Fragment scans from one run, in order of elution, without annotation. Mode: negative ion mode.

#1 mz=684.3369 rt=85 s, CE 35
n,mz,abundance
1,104.0335,0.27
2,111.0554,0.28
3,112.9848,1.00
4,121.9758,0.27
5,194.8416,0.27
6,505.3175,0.31
7,506.3209,0.96
8,519.8177,0.29
9,571.3746,0.29
10,638.4142,0.58

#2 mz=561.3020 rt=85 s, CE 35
n,mz,abundance
1,79.0908,0.51
2,84.9745,0.55
3,112.9851,1.00
4,241.0702,0.67
5,542.3903,0.58

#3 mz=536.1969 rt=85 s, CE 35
n,mz,abundance
1,75.0755,0.28
2,87.0779,0.34
3,89.0240,0.40
4,121.9559,0.37
5,149.0952,0.30
6,207.9796,0.30
7,225.9986,0.79
8,358.0954,1.00
9,490.1920,0.80

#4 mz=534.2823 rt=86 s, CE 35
n,mz,abundance
1,71.7222,0.09
2,96.5465,0.09
3,106.2689,0.09
4,128.9323,0.10
5,140.7825,0.10
6,173.4061,1.00
7,244.5772,0.09
8,339.5596,0.08
9,378.2471,0.08
10,404.6375,0.08

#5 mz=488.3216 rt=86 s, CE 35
n,mz,abundance
1,84.0086,1.00
2,117.9236,0.49
3,320.3868,0.54
4,344.7377,0.53
5,397.9831,0.55

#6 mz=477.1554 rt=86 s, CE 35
n,mz,abundance
1,123.1080,0.14
2,223.8657,0.13
3,343.4015,0.12
4,379.1226,0.13
5,380.7126,0.11
6,391.2321,0.12
7,413.2971,0.13
8,477.1565,1.00

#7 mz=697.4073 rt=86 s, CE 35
n,mz,abundance
1,138.0510,0.93
2,218.2246,0.97
3,269.0833,1.00
4,473.5580,1.00

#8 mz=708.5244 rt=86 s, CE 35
n,mz,abundance
1,121.9312,1.00
2,165.9223,0.77
3,179.0614,0.82
4,318.6747,0.87
5,381.4596,0.86
6,417.2205,0.84
7,430.9802,0.83

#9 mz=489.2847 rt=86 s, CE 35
n,mz,abundance
1,112.9848,1.00
2,116.0162,0.33
3,134.9650,0.27
4,161.9747,0.28
5,174.0960,0.26
6,184.2237,0.27
7,243.9484,0.33
8,336.7283,0.26

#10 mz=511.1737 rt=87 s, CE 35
n,mz,abundance
1,80.9753,0.11
2,102.9562,0.31
3,225.9984,0.14
4,228.0137,0.15
5,238.9301,0.23
6,315.0612,0.30
7,333.0717,1.00
8,378.4656,0.11
9,383.2759,0.11
10,465.1693,0.77

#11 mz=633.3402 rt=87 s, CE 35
n,mz,abundance
1,84.9206,0.90
2,100.9523,0.84
3,117.8535,0.74
4,307.0151,0.88
5,360.7981,0.99
6,592.0950,1.00

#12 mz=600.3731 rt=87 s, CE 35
n,mz,abundance
1,99.1179,0.61
2,116.8658,0.59
3,141.8179,0.61
4,235.2823,0.67
5,335.2076,0.56
6,464.2748,0.78
7,543.0233,0.69
8,554.3640,1.00

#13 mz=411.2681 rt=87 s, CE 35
n,mz,abundance
1,74.0216,1.00
2,172.9630,0.86
3,191.0716,0.93
4,213.8101,0.82

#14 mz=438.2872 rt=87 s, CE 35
n,mz,abundance
1,122.0335,0.98
2,255.2807,0.84
3,314.9698,1.00
4,374.8851,0.92

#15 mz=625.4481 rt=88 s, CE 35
n,mz,abundance
1,154.9034,0.26
2,212.8727,0.23
3,221.1539,0.95
4,236.1042,1.00
5,293.1747,0.99
6,315.0599,0.28
7,366.7244,0.25
8,444.1410,0.24
9,447.1563,0.67
10,608.1820,0.26

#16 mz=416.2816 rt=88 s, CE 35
n,mz,abundance
1,82.9153,0.31
2,84.0085,1.00
3,84.0378,0.29
4,97.0625,0.35
5,108.0789,0.35
6,269.1024,0.36
7,389.0625,0.39

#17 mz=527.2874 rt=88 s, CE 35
n,mz,abundance
1,186.9282,0.19
2,254.9157,0.39
3,268.8717,0.11
4,293.7736,0.12
5,322.9025,0.19
6,362.4114,0.12
7,391.2325,1.00
8,453.9319,0.11
9,481.2827,0.56
10,497.3641,0.10

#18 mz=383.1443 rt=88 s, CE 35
n,mz,abundance
1,68.0983,0.53
2,84.0086,1.00
3,99.0466,0.71
4,230.2207,0.68

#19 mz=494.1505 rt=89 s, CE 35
n,mz,abundance
1,83.9459,0.39
2,86.0520,0.38
3,107.1482,0.52
4,122.0071,0.43
5,225.9986,0.47
6,283.8148,0.40
7,316.0485,0.89
8,318.3776,0.42
9,383.9848,0.42
10,448.1430,1.00

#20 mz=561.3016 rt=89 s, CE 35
n,mz,abundance
1,78.0991,0.77
2,94.9637,0.96
3,213.9760,0.92
4,272.2372,1.00
5,293.3250,0.82
6,474.1043,0.93
7,481.2482,0.97
8,502.2502,0.97

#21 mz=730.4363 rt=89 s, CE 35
n,mz,abundance
1,121.9354,0.35
2,188.8398,0.35
3,190.9324,0.29
4,197.1871,0.31
5,356.7803,0.38
6,412.9653,0.40
7,554.3339,0.58
8,629.8273,0.36
9,686.4329,1.00
10,727.6339,0.43

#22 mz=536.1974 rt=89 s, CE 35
n,mz,abundance
1,225.9988,0.47
2,257.1432,0.25
3,309.8577,0.28
4,358.0954,1.00
5,490.1918,0.64
6,506.9393,0.27

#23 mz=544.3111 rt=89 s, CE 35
n,mz,abundance
1,143.9458,0.20
2,268.0124,0.19
3,282.9828,0.21
4,326.1464,0.20
5,355.0076,0.20
6,359.7152,0.20
7,364.7137,0.22
8,482.2957,0.85
9,500.3072,1.00
10,526.6650,0.21

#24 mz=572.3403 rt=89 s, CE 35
n,mz,abundance
1,156.1672,0.21
2,234.1874,0.21
3,267.9269,0.19
4,337.3012,0.21
5,366.4343,0.21
6,439.8299,0.18
7,467.2585,0.19
8,480.2958,0.62
9,526.3368,1.00

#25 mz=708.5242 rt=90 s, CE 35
n,mz,abundance
1,121.9575,0.77
2,121.9618,0.84
3,294.1460,0.72
4,309.3602,0.77
5,329.8359,0.73
6,357.3382,0.80
7,454.2860,0.81
8,490.0307,0.84
9,490.3771,1.00

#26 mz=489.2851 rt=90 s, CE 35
n,mz,abundance
1,68.9952,0.29
2,112.9849,1.00

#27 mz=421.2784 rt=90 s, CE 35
n,mz,abundance
1,89.0238,0.94
2,121.9532,0.51
3,139.1227,0.62
4,145.8892,0.49
5,292.2577,0.59
6,325.8884,0.62
7,340.2523,0.55
8,357.2802,1.00

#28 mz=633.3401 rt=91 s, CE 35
n,mz,abundance
1,114.0850,0.87
2,129.8649,1.00
3,223.9261,0.81

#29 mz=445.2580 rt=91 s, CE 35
n,mz,abundance
1,68.9952,0.40
2,112.9849,1.00

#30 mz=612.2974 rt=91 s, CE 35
n,mz,abundance
1,101.0748,0.04
2,112.9849,1.00
3,144.9355,0.04
4,213.9912,0.04
5,304.9025,0.04
6,330.7236,0.04
7,410.7504,0.04
8,447.2026,0.04
9,512.7115,0.04
10,518.8258,0.04

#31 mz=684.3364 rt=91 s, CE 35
n,mz,abundance
1,112.9848,1.00
2,115.0411,0.04
3,163.7983,0.06
4,274.1960,0.05
5,411.1878,0.05
6,428.9130,0.04
7,661.6901,0.05

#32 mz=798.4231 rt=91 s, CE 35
n,mz,abundance
1,91.1011,0.12
2,95.0043,0.11
3,112.9848,1.00
4,129.1585,0.14
5,144.9970,0.15
6,282.3545,0.22
7,343.1238,0.20
8,377.8408,0.22
9,484.0075,0.20
10,638.3746,0.23

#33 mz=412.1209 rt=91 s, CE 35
n,mz,abundance
1,68.9952,0.42
2,112.9849,1.00

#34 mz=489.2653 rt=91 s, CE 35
n,mz,abundance
1,68.9952,0.31
2,112.9849,1.00

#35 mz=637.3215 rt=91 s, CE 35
n,mz,abundance
1,97.5003,0.11
2,112.9848,0.75
3,124.1974,0.11
4,140.0351,0.11
5,140.0930,0.13
6,161.2848,0.11
7,173.3999,0.23
8,173.4090,1.00

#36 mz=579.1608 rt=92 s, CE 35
n,mz,abundance
1,75.9143,0.18
2,94.9382,0.19
3,110.9612,0.17
4,112.9849,1.00
5,140.8733,0.17
6,219.0910,0.16
7,301.0260,0.19
8,393.0946,0.18

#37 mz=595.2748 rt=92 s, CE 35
n,mz,abundance
1,111.9212,0.34
2,112.9850,1.00
3,123.8397,0.35
4,167.1085,0.33
5,214.7599,0.37

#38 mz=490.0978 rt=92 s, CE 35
n,mz,abundance
1,68.9773,0.09
2,68.9951,0.32
3,72.9055,0.09
4,89.1000,0.08
5,112.9849,1.00
6,168.8573,0.11
7,237.0409,0.10
8,336.9936,0.10
9,371.7789,0.10
10,403.2506,0.09

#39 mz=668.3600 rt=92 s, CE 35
n,mz,abundance
1,79.1200,0.09
2,98.4490,0.10
3,100.1756,0.09
4,112.9850,0.19
5,133.7106,0.09
6,151.7805,0.09
7,173.4049,1.00
8,198.4743,0.11
9,443.3675,0.09
10,471.1420,0.10

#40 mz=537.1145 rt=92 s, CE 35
n,mz,abundance
1,100.0973,0.45
2,112.9852,1.00
3,134.1187,0.46
4,348.2055,0.52
5,433.8841,0.44

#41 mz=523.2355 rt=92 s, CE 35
n,mz,abundance
1,85.9069,0.89
2,125.8650,0.86
3,190.9316,0.92
4,202.0076,0.87
5,269.3225,1.00
6,335.9502,0.99
7,484.7812,0.99

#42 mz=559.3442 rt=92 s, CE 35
n,mz,abundance
1,112.9849,1.00
2,113.9885,0.06
3,302.1862,0.03

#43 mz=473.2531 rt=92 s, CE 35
n,mz,abundance
1,68.9953,0.39
2,81.8923,0.04
3,100.0950,0.04
4,112.9849,1.00
5,122.0606,0.05
6,122.0661,0.04
7,350.0995,0.04
8,374.4261,0.04
9,381.3276,0.04
10,414.7839,0.04

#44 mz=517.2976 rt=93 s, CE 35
n,mz,abundance
1,112.9849,1.00
2,122.0434,0.11
3,125.0329,0.07
4,148.9900,0.07
5,155.8641,0.07
6,165.9978,0.08
7,302.7070,0.08
8,413.4950,0.07

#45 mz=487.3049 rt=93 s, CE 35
n,mz,abundance
1,68.9952,0.29
2,112.9848,1.00
3,183.1167,0.13
4,240.1467,0.12
5,312.7409,0.11
6,383.8581,0.11
7,426.6711,0.14

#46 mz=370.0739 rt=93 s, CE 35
n,mz,abundance
1,67.0503,0.05
2,68.9952,0.47
3,71.9836,0.05
4,82.0023,0.05
5,90.9982,0.06
6,112.9849,1.00
7,205.0490,0.06
8,307.1072,0.07

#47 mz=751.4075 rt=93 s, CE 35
n,mz,abundance
1,112.9849,1.00
2,122.0427,0.74
3,168.9356,0.49
4,388.1900,0.59
5,391.3958,0.59
6,399.7739,0.65
7,498.5939,0.64
8,545.1607,0.57
9,578.2114,0.64
10,586.3625,0.58

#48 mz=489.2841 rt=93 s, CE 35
n,mz,abundance
1,68.9952,0.23
2,112.9849,1.00
3,122.0592,0.05
4,137.9567,0.04
5,193.8252,0.04
6,457.3766,0.05

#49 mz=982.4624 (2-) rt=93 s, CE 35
n,mz,abundance
1,173.4074,1.00
2,273.1741,0.06
3,485.3311,0.06
4,779.8264,0.07
5,811.9231,0.07
6,935.9646,0.09
7,982.4540,0.09
8,1263.2762,0.08
9,1383.4236,0.07
10,1851.8849,0.07

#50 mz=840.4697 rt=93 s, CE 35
n,mz,abundance
1,112.9848,0.85
2,136.8786,0.67
3,154.8905,0.74
4,197.2513,0.84
5,204.0657,0.82
6,231.2821,0.91
7,314.0613,1.00
8,435.1768,0.86
9,475.5504,0.88
10,509.3394,0.88

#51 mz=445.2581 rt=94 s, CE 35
n,mz,abundance
1,68.9952,0.35
2,112.9849,1.00

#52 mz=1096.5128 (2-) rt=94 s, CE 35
n,mz,abundance
1,158.0025,0.09
2,163.4279,0.09
3,172.8837,0.08
4,173.4000,0.52
5,173.4096,1.00
6,174.2925,0.10
7,307.9836,0.11
8,568.5122,0.10
9,684.8000,0.11
10,1003.4997,0.12

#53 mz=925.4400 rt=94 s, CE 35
n,mz,abundance
1,174.9102,0.15
2,219.9513,0.16
3,317.8904,0.16
4,925.4420,1.00

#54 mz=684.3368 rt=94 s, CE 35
n,mz,abundance
1,112.9848,1.00
2,121.9211,0.25
3,172.8320,0.22
4,308.1603,0.22
5,315.0164,0.22
6,353.3095,0.24
7,448.3356,0.26
8,506.8715,0.20

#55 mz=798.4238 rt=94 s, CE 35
n,mz,abundance
1,112.9849,1.00
2,121.8597,0.70
3,183.1798,0.68
4,306.8348,0.69
5,386.8640,0.61
6,402.3660,0.62
7,546.1051,0.67

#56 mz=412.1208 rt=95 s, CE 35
n,mz,abundance
1,68.9952,0.31
2,96.0831,0.04
3,106.0276,0.04
4,112.9849,1.00
5,113.9883,0.05
6,264.9623,0.05
7,307.7189,0.04
8,317.9138,0.05
9,393.1244,0.05
10,394.6651,0.05

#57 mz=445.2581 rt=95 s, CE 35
n,mz,abundance
1,68.9952,0.36
2,87.8669,0.04
3,94.9802,0.04
4,95.0031,0.04
5,112.9849,1.00
6,113.9885,0.05
7,114.9893,0.05
8,175.2116,0.04
9,304.7103,0.04
10,441.1552,0.04

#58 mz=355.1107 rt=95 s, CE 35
n,mz,abundance
1,63.0141,0.06
2,68.9952,0.45
3,112.9849,1.00
4,136.9846,0.08
5,222.7988,0.06
6,241.1057,0.10
7,241.1183,0.10

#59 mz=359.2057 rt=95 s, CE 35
n,mz,abundance
1,68.9952,0.59
2,110.0688,0.15
3,112.9849,1.00
4,125.0965,0.21
5,174.1256,0.14
6,180.9886,0.25
7,351.1535,0.14
8,359.2073,0.18

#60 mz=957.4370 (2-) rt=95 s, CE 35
n,mz,abundance
1,173.4008,0.82
2,173.4103,1.00
3,193.8559,0.17
4,340.4075,0.15
5,353.8820,0.19
6,443.3171,0.18
7,644.8555,0.16
8,810.7937,0.19
9,910.9612,0.18
10,1344.7340,0.22

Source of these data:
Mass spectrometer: Obitrap ID-X Tribrid
Study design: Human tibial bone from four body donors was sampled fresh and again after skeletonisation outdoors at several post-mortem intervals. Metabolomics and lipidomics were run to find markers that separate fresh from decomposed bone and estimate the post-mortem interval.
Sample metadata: run type: pooled QC; method: HILIC, negative ESI, metabolomics; material: Bone
Dataset: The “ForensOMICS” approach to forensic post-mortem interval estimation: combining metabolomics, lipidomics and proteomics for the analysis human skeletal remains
